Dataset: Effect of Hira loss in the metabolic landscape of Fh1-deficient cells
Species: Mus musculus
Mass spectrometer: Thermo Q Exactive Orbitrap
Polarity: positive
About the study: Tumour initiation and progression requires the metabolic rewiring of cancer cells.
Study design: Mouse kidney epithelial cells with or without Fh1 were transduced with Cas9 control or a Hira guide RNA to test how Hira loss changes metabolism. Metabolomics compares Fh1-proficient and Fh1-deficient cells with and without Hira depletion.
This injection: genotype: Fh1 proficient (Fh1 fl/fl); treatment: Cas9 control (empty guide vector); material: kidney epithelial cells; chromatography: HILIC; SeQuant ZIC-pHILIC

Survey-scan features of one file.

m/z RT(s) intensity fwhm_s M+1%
401.247 576 5.3e5 20 -
195.122 576 4.8e5 7 -
189.123 576 4.5e5 9 -
168.113 576 4.3e5 5 -
309.129 576 3.6e5 7 -
169.097 576 3.4e5 5 -
190.957 576 3.4e5 6 -
336.180 576 3.3e5 13 -
245.149 576 3.3e5 20 -
89.071 576 3.2e5 7 -
212.103 577 2.4e6 30 -
146.092 577 6.5e5 9 -
231.123 577 5.6e5 17 -
141.066 577 4.1e5 18 -
88.076 578 1.7e6 7 -
213.123 578 7.3e5 27 -
364.702 578 5.4e5 21 -
98.984 578 5.2e5 22 -
231.097 578 4.9e5 15 -
405.172 578 4.4e5 13 -
225.134 578 4.2e5 24 -
146.081 578 4.1e5 23 -
275.258 578 3.9e5 7 -
405.208 578 3.8e5 9 -
200.173 578 3.2e5 8 -
183.078 578 3.1e5 19 -
130.044 579 2.2e6 5 -
130.041 579 9.5e5 13 -
165.113 579 8.7e5 28 -
207.159 579 7.9e5 97 -
634.269 579 4.3e5 18 -
284.106 581 8.3e5 7 -
185.032 581 5.8e5 6 -
152.032 581 4.9e5 15 -
149.077 581 4.5e5 7 -
151.048 582 8.0e5 20 -
536.165 582 6.8e5 71 -
340.153 583 1.0e6 14 -
85.052 583 7.2e5 8 -
172.073 583 3.0e5 8 -
89.540 583 2.4e5 17 -
80.049 584 5.8e5 17 -
85.028 584 3.5e5 8 -
293.145 585 1.4e6 15 -
593.415 585 3.1e5 14 -
75.031 585 2.6e5 14 -
360.169 586 6.9e5 17 -
112.039 586 5.5e5 7 -
185.092 586 5.0e5 10 -
130.043 588 1.9e6 15 -
447.691 590 5.1e5 10 -
147.088 591 9.5e5 16 -
131.056 591 9.1e5 14 -
130.064 591 2.6e5 16 -
212.077 592 7.3e5 12 -
316.126 592 4.8e5 15 -
438.178 592 3.8e5 6 -
344.227 592 3.7e5 6 -
213.094 593 2.3e6 49 -
88.076 593 1.9e6 12 -
576.192 593 7.5e5 10 -
316.161 594 1.1e6 19 -
190.118 594 8.6e5 7 -
128.070 594 8.3e5 10 -
416.055 594 6.5e5 7 -
302.146 594 6.2e5 9 -
380.145 594 4.9e5 8 -
461.138 594 4.5e5 9 -
315.127 594 3.7e5 7 -
87.055 594 2.9e5 5 -
212.128 594 2.9e5 6 -
472.264 596 5.8e5 9 -
418.052 596 5.4e5 9 -
131.081 596 4.4e5 6 -
353.206 596 4.3e5 30 -
610.183 596 4.3e5 15 -
72.044 596 4.3e5 9 -
312.158 596 3.2e5 14 -
127.086 596 3.0e5 21 -
91.052 596 2.9e5 6 -
177.054 596 2.9e5 12 -
144.085 596 2.8e5 17 -
246.181 597 6.9e5 12 -
288.143 597 3.7e5 16 -
350.121 597 3.5e5 12 -
72.081 597 3.1e5 19 -
151.123 597 2.9e5 6 -
135.101 597 2.6e5 14 -
88.076 598 1.5e6 5 -
317.154 598 4.8e5 10 -
130.086 598 3.7e5 8 -
332.185 598 3.3e5 16 -
370.233 598 3.1e5 12 -
372.065 598 3.0e5 5 -
402.128 598 3.0e5 7 -
132.065 598 3.0e5 36 -
297.147 598 2.6e5 8 -
86.071 598 2.5e5 8 -
190.097 598 2.3e5 20 -
98.983 599 6.5e5 16 -
146.081 599 4.5e5 10 -
248.035 599 4.4e5 9 -
90.057 599 3.7e5 6 -
212.059 599 3.0e5 13 -
156.138 599 3.0e5 7 -
130.159 599 2.6e5 8 -
389.103 599 2.3e5 10 -
180.086 599 2.2e5 9 -
151.086 599 2.2e5 17 -
810.131 600 7.2e5 9 40
276.195 600 5.9e5 31 -
365.206 600 5.6e5 20 -
126.055 600 5.1e5 17 -
141.113 600 4.9e5 10 -
173.092 600 3.7e5 16 -
86.096 600 3.4e5 7 -
229.118 600 3.1e5 12 -
213.112 600 3.0e5 16 -
178.058 600 2.7e5 7 -
168.043 600 2.6e5 8 -
174.992 600 2.5e5 20 -
199.180 600 2.3e5 6 -
136.021 601 5.7e5 22 -
170.092 601 3.2e5 24 -
684.201 601 3.1e5 16 -
162.043 601 3.1e5 17 -
79.021 603 2.5e6 6 -
100.076 603 6.5e5 14 -
101.060 603 6.0e5 8 -
139.050 603 4.9e5 10 -
304.161 603 3.3e5 8 -
129.102 603 3.1e5 7 -
169.097 603 2.6e5 7 -
336.180 603 2.4e5 17 -
329.173 604 2.6e6 8 13
100.112 604 5.1e5 19 -
325.126 604 4.9e5 17 -
391.283 604 3.9e5 17 -
140.011 604 3.9e5 20 -
198.123 604 3.7e5 23 -
331.201 604 3.1e5 12 -
401.194 604 2.8e5 28 -
215.023 604 2.2e5 14 -
381.145 605 2.2e6 30 20
106.050 605 1.6e6 3 -
81.045 605 9.0e5 35 -
117.066 605 7.3e5 5 -
231.133 605 6.6e5 40 -
183.078 605 3.1e5 12 -
385.196 605 3.0e5 10 -
190.957 605 2.8e5 16 -
212.121 605 2.6e5 15 -
106.086 605 2.4e5 29 -
239.148 605 2.2e5 8 -
158.081 606 6.1e5 29 -
151.096 606 4.7e5 12 -
142.086 606 4.7e5 12 -
142.097 606 2.7e5 19 -
539.226 606 2.5e5 7 -
656.251 607 2.5e6 13 27
251.069 607 1.2e6 14 -
275.103 607 5.8e5 15 -
339.620 607 5.1e5 8 -
99.055 607 3.7e5 15 -
445.665 607 3.6e5 10 -
149.071 607 3.3e5 8 -
265.165 607 2.8e5 10 -
634.269 608 2.2e6 12 24
157.074 608 1.1e6 15 -
405.171 608 8.2e5 15 -
156.083 608 6.9e5 12 -
178.122 608 5.0e5 47 -
156.071 608 4.2e5 14 -
550.708 608 4.2e5 10 -
122.081 608 3.6e5 7 -
395.160 608 2.6e5 12 -
88.076 610 2.3e6 12 -
74.097 610 2.2e6 158 -
117.066 610 1.8e6 7 -
235.634 610 1.1e6 12 -
469.197 610 1.1e6 5 -
343.164 610 1.1e6 12 -
461.138 610 8.2e5 12 -
156.070 610 7.6e5 14 -
82.052 610 7.2e5 13 -
114.066 610 7.1e5 15 -
113.090 610 6.9e5 27 -
88.112 610 6.9e5 27 -
111.055 610 6.7e5 36 -
156.082 610 6.3e5 15 -
72.081 610 6.0e5 10 -
136.087 610 5.3e5 5 -
146.165 610 3.9e5 12 -
128.082 610 3.2e5 10 -
458.249 610 2.9e5 15 -
156.085 610 2.9e5 7 -
188.958 610 2.9e5 13 -
89.107 610 2.6e5 21 -
210.079 610 2.3e5 16 -
118.061 611 2.7e6 5 -
